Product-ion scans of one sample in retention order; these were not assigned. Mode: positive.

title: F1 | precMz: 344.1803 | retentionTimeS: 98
m/z, int
116.0713, 0.36
155.1184, 0.62
166.0916, 0.41
167.0819, 0.36
199.1779, 0.47
200.1385, 0.48
201.1230, 0.37
229.1160, 0.50
245.1876, 1.00
246.1871, 0.38

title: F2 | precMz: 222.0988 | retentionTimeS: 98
m/z, int
103.0548, 0.20
115.0521, 0.19
130.0636, 0.21
132.0799, 0.41
134.0937, 0.18
146.0949, 0.19
147.0959, 0.18
164.0525, 0.19
165.0640, 1.00
166.0667, 0.27

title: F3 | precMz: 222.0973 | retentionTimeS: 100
m/z, int
107.0467, 0.15
115.0551, 0.19
130.0637, 0.21
131.0715, 0.12
132.0808, 0.21
135.0419, 0.13
159.0910, 0.14
164.0589, 0.24
165.0638, 1.00
166.0683, 0.21

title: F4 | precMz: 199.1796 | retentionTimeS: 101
m/z, int
94.0654, 0.13
100.0758, 1.00
101.0758, 0.16
107.0468, 0.39
109.0510, 0.13
134.0974, 0.37
138.1242, 0.13
153.9963, 0.14
155.9766, 0.13
183.1592, 0.14

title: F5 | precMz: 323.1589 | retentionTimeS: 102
m/z, int
107.0491, 0.38
120.0792, 0.15
129.0992, 0.18
143.0737, 0.12
144.0807, 1.00
145.0830, 0.13
147.0116, 0.14
156.0802, 0.17
227.0229, 0.17
245.0327, 0.12

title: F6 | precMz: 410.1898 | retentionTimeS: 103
m/z, int
120.0808, 0.32
136.0742, 1.00
138.0546, 0.27
159.0670, 0.25
166.0497, 0.61
166.0848, 0.42
182.0811, 0.29
201.1230, 0.40
230.1321, 0.30
247.1080, 0.41

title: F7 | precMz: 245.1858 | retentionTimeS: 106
m/z, int
107.0493, 0.44
128.0623, 0.32
129.0691, 0.38
132.0808, 0.28
132.1003, 0.30
144.1016, 0.32
156.0794, 1.00
160.0763, 0.23
174.0930, 0.29
212.0705, 0.20

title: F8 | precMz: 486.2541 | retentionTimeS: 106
m/z, int
143.1178, 0.62
147.1140, 0.35
187.1052, 1.00
197.0877, 0.31
201.0874, 0.26
229.1566, 0.31
242.1445, 0.26
245.1842, 0.48
272.1401, 0.27
282.1261, 0.27

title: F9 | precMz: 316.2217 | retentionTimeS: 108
m/z, int
107.0507, 0.44
116.0708, 0.92
129.1014, 0.35
144.0800, 0.33
159.0887, 0.51
171.1492, 0.54
173.1299, 1.00
174.1333, 0.39
199.1796, 0.39
314.1397, 0.44

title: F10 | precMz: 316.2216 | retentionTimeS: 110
m/z, int
107.0507, 0.53
110.0694, 0.38
116.0697, 0.57
129.1005, 0.44
137.0672, 0.34
144.0809, 0.37
169.0970, 0.37
171.1481, 0.72
173.1281, 1.00
188.0691, 0.68

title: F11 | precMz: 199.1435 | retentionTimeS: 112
m/z, int
100.0755, 1.00
101.0780, 0.15
105.0713, 0.13
107.0501, 0.28
108.0473, 0.13
132.0450, 0.13
134.0930, 0.32
142.1229, 0.13
146.0982, 0.13
179.0574, 0.12

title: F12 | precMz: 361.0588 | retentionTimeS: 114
m/z, int
107.0486, 0.32
129.0642, 0.39
129.1007, 0.25
165.0200, 0.29
182.1257, 0.49
183.1120, 0.37
196.1431, 1.00
197.1272, 0.50
214.1570, 0.29
269.0254, 0.30

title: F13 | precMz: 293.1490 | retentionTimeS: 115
m/z, int
107.0494, 0.51
120.0804, 0.54
129.1025, 0.27
136.0752, 0.57
144.0802, 1.00
146.0587, 0.24
149.1040, 0.26
188.0716, 0.34
206.9741, 0.28
293.1461, 0.50

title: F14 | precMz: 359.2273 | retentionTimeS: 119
m/z, int
107.0480, 0.33
116.0713, 0.54
129.0658, 0.56
138.0921, 0.33
183.1116, 0.86
196.1439, 0.50
197.1275, 0.74
210.1230, 0.36
215.1380, 1.00
255.1457, 0.33

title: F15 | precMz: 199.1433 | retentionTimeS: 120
m/z, int
100.0751, 1.00
100.9779, 0.13
118.0555, 0.12
120.0793, 0.12
120.0967, 0.12
128.0466, 0.12
137.9945, 0.15
148.0750, 0.12
152.0723, 0.12
155.0885, 0.14

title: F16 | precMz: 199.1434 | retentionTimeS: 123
m/z, int
100.0750, 1.00
119.0730, 0.10
135.0906, 0.20
150.9797, 0.11
153.0924, 0.14
153.9988, 0.10
160.0312, 0.10
170.0698, 0.15
182.1026, 0.13
182.9969, 0.11

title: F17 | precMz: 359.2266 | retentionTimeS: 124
m/z, int
102.0539, 0.28
116.0697, 0.64
138.0913, 0.40
170.1156, 0.25
182.1280, 0.77
183.1115, 1.00
197.1290, 0.75
210.1251, 0.38
214.1532, 0.25
215.1386, 0.87

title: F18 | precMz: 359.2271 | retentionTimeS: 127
m/z, int
116.0704, 0.53
129.0633, 0.32
138.0895, 0.27
170.1170, 0.26
182.1278, 0.52
183.1118, 0.97
197.1273, 0.46
200.1375, 0.27
215.1376, 1.00
216.1423, 0.29

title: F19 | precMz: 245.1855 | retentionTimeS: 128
m/z, int
91.0542, 0.20
93.0694, 0.17
103.0544, 0.23
120.0817, 0.24
121.0642, 0.75
126.0539, 1.00
128.0616, 0.18
132.1033, 0.19
156.0787, 0.17
197.1264, 0.18

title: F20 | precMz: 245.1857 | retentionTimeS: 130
m/z, int
103.0544, 0.22
107.0521, 0.15
121.0650, 1.00
122.0702, 0.12
126.0546, 0.74
132.1021, 0.43
138.0507, 0.14
147.0972, 0.14
149.0605, 0.14
217.0996, 0.13

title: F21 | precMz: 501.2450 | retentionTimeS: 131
m/z, int
110.0710, 0.56
129.1019, 0.16
136.0766, 0.29
166.0969, 0.51
193.1087, 0.19
195.0863, 0.30
211.1163, 0.28
239.1126, 1.00
263.1386, 0.40
483.2357, 0.30

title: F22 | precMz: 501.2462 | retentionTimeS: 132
m/z, int
110.0729, 0.67
166.0969, 0.66
167.0922, 0.26
181.0948, 0.24
195.0863, 0.37
211.1148, 0.26
239.1125, 1.00
263.1367, 0.45
325.1180, 0.24
483.2354, 0.24

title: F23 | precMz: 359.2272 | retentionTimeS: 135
m/z, int
102.0552, 0.30
116.0696, 0.38
129.1039, 0.22
138.0907, 0.24
182.1272, 0.51
183.1115, 1.00
196.1445, 0.52
197.1269, 0.71
201.1224, 0.37
215.1379, 0.59

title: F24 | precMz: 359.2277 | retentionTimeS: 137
m/z, int
129.1018, 0.35
138.0898, 0.43
155.1159, 0.34
169.1338, 0.32
182.1284, 0.54
183.1120, 1.00
196.1437, 0.54
197.1279, 0.64
201.1224, 0.57
215.1381, 0.55

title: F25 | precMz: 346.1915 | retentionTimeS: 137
m/z, int
110.0701, 0.26
127.0841, 0.28
132.1009, 0.64
141.1013, 0.48
169.0977, 0.36
186.1259, 0.64
199.1803, 0.29
201.1224, 0.40
215.1382, 0.38
245.1856, 1.00

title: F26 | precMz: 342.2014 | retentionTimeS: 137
m/z, int
116.0700, 0.51
141.0993, 0.53
166.0854, 0.19
169.0953, 0.20
183.1099, 0.24
184.1153, 0.25
186.1244, 0.37
199.1791, 0.43
201.1242, 0.29
245.1848, 1.00

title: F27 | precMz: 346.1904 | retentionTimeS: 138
m/z, int
127.0846, 0.62
141.1026, 1.00
166.0851, 0.37
169.0960, 0.58
186.1223, 0.74
201.1207, 0.57
212.0878, 0.40
215.1376, 0.62
245.1852, 1.00
246.1891, 0.37

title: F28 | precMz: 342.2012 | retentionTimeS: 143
m/z, int
116.0706, 0.33
127.0870, 0.44
141.1024, 1.00
152.0714, 0.24
155.1168, 0.25
169.0955, 0.30
183.1114, 0.32
186.1228, 0.52
200.1389, 0.39
245.1854, 0.49

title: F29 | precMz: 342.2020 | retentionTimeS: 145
m/z, int
110.0708, 0.47
127.0893, 0.39
141.1024, 0.97
155.1176, 0.60
169.0969, 0.78
186.1222, 1.00
200.1383, 0.64
241.1550, 0.31
245.1842, 0.53
311.1593, 0.35

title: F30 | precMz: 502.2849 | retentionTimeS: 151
m/z, int
136.0731, 0.36
157.0981, 0.56
173.1255, 0.56
185.0908, 1.00
187.1102, 0.43
201.1232, 0.44
229.1530, 0.54
268.1306, 0.64
286.1399, 0.48
367.1970, 0.39

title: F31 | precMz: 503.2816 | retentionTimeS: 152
m/z, int
110.0726, 0.51
132.0812, 0.72
143.1178, 0.64
157.0953, 0.73
159.0900, 0.63
173.0573, 0.56
173.1279, 0.86
185.0916, 0.79
187.1080, 1.00
268.1283, 0.74

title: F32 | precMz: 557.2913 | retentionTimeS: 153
m/z, int
132.1017, 0.32
136.0772, 0.47
169.0978, 0.30
185.0934, 0.32
187.1076, 1.00
215.1382, 0.60
219.0672, 0.33
245.1181, 0.43
259.0908, 0.40
272.1229, 0.51

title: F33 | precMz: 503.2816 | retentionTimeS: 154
m/z, int
101.0721, 0.33
128.1093, 0.33
129.1002, 0.30
159.0777, 0.25
173.1291, 0.70
201.1243, 1.00
214.1204, 0.25
215.1395, 0.31
268.1272, 0.28
501.2213, 0.27

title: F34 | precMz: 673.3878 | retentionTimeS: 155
m/z, int
147.0758, 0.17
148.0648, 0.17
156.0764, 0.18
171.1140, 0.23
187.1064, 0.21
240.1310, 0.20
258.1482, 0.58
275.1720, 0.20
286.1401, 0.68
673.3834, 1.00

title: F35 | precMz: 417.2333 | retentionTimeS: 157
m/z, int
110.0702, 0.56
120.0811, 0.60
129.1019, 0.67
136.0759, 0.59
141.0664, 0.79
157.0957, 0.56
159.0787, 1.00
187.0707, 0.69
197.1279, 0.85
201.1213, 0.70

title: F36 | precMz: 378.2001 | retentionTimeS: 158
m/z, int
110.0711, 0.33
120.0804, 0.29
129.1033, 0.32
136.0754, 1.00
138.0901, 0.28
156.0776, 0.32
183.1138, 0.28
200.1353, 0.28
201.1269, 0.53
215.1377, 0.88

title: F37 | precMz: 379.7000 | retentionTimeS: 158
m/z, int
110.0708, 0.98
116.0687, 0.40
120.0807, 0.55
129.1016, 0.47
130.0866, 0.42
136.0754, 1.00
166.0850, 0.50
173.1286, 0.38
188.0723, 0.40
215.1374, 0.99

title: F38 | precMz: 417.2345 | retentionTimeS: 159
m/z, int
110.0700, 0.87
116.0688, 0.61
129.1017, 0.69
141.0663, 1.00
143.1167, 0.69
159.0768, 0.83
187.0697, 0.77
197.1297, 0.63
201.1223, 0.62
229.1165, 0.79

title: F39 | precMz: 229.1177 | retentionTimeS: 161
m/z, int
103.0541, 0.13
118.0669, 0.15
120.0812, 0.16
130.0649, 0.22
143.0726, 0.48
154.0670, 0.15
156.0796, 0.13
158.0956, 1.00
159.0993, 0.13
168.0809, 0.43

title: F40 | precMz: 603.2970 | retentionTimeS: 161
m/z, int
187.1051, 0.35
215.1381, 0.40
217.0809, 0.32
217.1174, 0.71
272.1590, 0.32
274.1039, 1.00
286.1413, 0.36
289.1726, 0.29
359.1919, 0.43
488.2347, 0.46

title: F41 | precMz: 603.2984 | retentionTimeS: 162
m/z, int
116.0695, 0.48
217.0814, 0.67
217.1170, 1.00
274.1026, 0.98
275.1095, 0.55
286.1399, 0.62
341.1777, 0.51
359.1897, 0.74
387.1872, 0.53
470.2242, 0.54

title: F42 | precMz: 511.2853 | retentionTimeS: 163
m/z, int
110.0715, 0.35
129.1026, 0.24
136.0737, 0.34
221.1037, 0.31
223.1552, 0.28
239.1133, 0.21
249.0997, 0.75
250.0821, 0.21
267.1088, 1.00
380.1908, 0.29

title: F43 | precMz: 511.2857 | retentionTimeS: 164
m/z, int
110.0695, 1.00
129.1023, 0.46
136.0773, 0.75
167.1196, 0.45
213.1227, 0.47
215.1398, 0.52
221.1023, 0.79
249.0983, 0.63
250.0801, 0.66
267.1079, 0.87

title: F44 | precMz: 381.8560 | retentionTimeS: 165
m/z, int
110.0713, 0.91
120.0803, 0.25
127.0503, 0.20
136.0740, 0.17
156.0764, 1.00
171.0755, 0.16
173.1273, 0.29
199.1069, 0.15
221.1267, 0.15
287.1499, 0.15

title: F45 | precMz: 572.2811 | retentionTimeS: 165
m/z, int
110.0711, 0.52
120.0793, 0.22
129.1006, 0.22
156.0763, 1.00
227.1036, 0.14
229.1541, 0.20
230.1138, 0.22
255.1452, 0.24
259.0995, 0.14
572.2789, 0.27

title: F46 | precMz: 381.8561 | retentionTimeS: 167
m/z, int
110.0705, 1.00
120.0806, 0.29
136.0750, 0.20
156.0762, 0.83
172.0729, 0.21
173.1276, 0.52
199.1070, 0.18
221.1277, 0.17
227.1015, 0.19
244.1648, 0.16

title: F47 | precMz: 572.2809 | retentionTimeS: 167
m/z, int
110.0723, 0.60
129.1010, 0.31
136.0763, 0.19
156.0770, 1.00
185.1633, 0.17
227.1012, 0.17
245.1855, 0.27
255.1442, 0.31
259.1034, 0.21
572.2770, 0.33

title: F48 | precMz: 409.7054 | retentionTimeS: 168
m/z, int
120.0804, 0.63
130.0857, 0.44
136.0755, 0.44
143.1176, 0.28
159.0913, 1.00
164.1050, 0.28
230.1389, 0.40
288.1684, 0.34
323.1963, 0.29
333.1895, 0.33

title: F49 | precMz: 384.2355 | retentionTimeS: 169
m/z, int
110.0704, 0.65
120.0806, 0.28
129.1028, 0.20
136.0751, 0.51
147.1128, 0.21
156.0773, 0.47
165.0535, 0.28
173.1278, 1.00
244.1651, 0.45
341.2184, 0.55

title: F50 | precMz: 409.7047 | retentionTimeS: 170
m/z, int
120.0809, 0.84
129.1022, 0.38
136.0759, 0.83
143.1176, 0.51
159.0911, 0.67
183.1127, 0.42
201.1235, 0.82
212.1279, 0.36
230.1374, 1.00
323.1967, 0.61

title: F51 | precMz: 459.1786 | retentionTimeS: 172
m/z, int
116.0699, 0.63
120.0803, 0.76
182.0615, 0.84
201.1257, 0.54
215.1390, 0.75
244.0963, 0.49
248.0939, 0.88
263.1366, 0.50
375.1367, 1.00
423.1588, 0.53

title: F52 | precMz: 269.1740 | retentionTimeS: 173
m/z, int
105.0697, 0.53
109.1005, 0.39
119.0830, 0.42
120.0803, 0.44
133.1006, 1.00
147.1158, 0.53
149.0949, 0.45
173.1322, 0.55
179.1069, 0.58
191.1429, 0.39

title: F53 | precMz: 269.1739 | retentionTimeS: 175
m/z, int
95.0842, 0.38
105.0686, 0.77
107.0848, 0.50
133.1005, 1.00
145.1010, 0.43
147.1162, 0.66
149.0965, 0.39
173.1328, 0.45
179.1078, 0.80
191.1406, 0.52

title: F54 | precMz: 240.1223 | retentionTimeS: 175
m/z, int
125.0585, 0.11
126.0544, 0.26
138.0550, 0.22
148.1113, 0.09
152.0693, 0.36
175.1190, 0.06
194.1167, 1.00
195.0919, 0.07
195.1208, 0.23
240.1231, 0.18

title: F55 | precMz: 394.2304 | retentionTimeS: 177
m/z, int
120.0805, 0.91
129.1016, 0.52
136.0755, 0.89
167.0810, 0.35
173.1284, 0.53
182.0815, 0.32
183.1141, 0.38
185.1636, 1.00
215.1371, 0.47
258.1438, 0.31

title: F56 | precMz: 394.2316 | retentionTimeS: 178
m/z, int
110.0710, 0.31
116.0700, 0.49
120.0801, 0.65
129.1007, 0.41
136.0761, 1.00
167.0831, 0.27
185.1635, 0.79
215.1391, 0.36
234.1302, 0.28
279.1338, 0.28

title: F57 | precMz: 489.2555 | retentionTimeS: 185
m/z, int
110.0705, 0.80
120.0812, 0.81
129.1024, 0.72
137.0225, 1.00
157.1318, 0.77
171.1114, 0.85
197.1271, 0.89
215.1385, 1.00
229.1179, 0.93
243.1348, 0.64

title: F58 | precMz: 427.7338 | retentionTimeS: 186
m/z, int
129.1025, 0.43
136.0757, 0.39
147.1123, 0.29
155.0813, 0.64
201.0864, 0.19
215.1380, 0.62
244.1657, 1.00
245.1684, 0.26
254.1486, 0.21
369.1768, 0.45

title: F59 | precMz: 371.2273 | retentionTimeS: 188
m/z, int
120.0810, 0.45
129.1020, 0.38
136.0759, 0.55
143.1162, 0.57
188.0660, 0.35
196.1427, 0.79
197.1283, 0.76
214.1070, 1.00
214.1525, 0.49
215.1384, 0.88

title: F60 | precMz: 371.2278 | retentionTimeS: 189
m/z, int
129.0652, 0.53
130.0876, 0.19
132.1008, 0.31
159.0900, 0.19
169.1322, 0.18
196.1451, 0.51
197.1287, 1.00
214.1071, 0.34
214.1532, 0.28
215.1381, 0.87

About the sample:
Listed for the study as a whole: Homo sapiens, Rattus norvegicus
Instrument: maXis
Preparation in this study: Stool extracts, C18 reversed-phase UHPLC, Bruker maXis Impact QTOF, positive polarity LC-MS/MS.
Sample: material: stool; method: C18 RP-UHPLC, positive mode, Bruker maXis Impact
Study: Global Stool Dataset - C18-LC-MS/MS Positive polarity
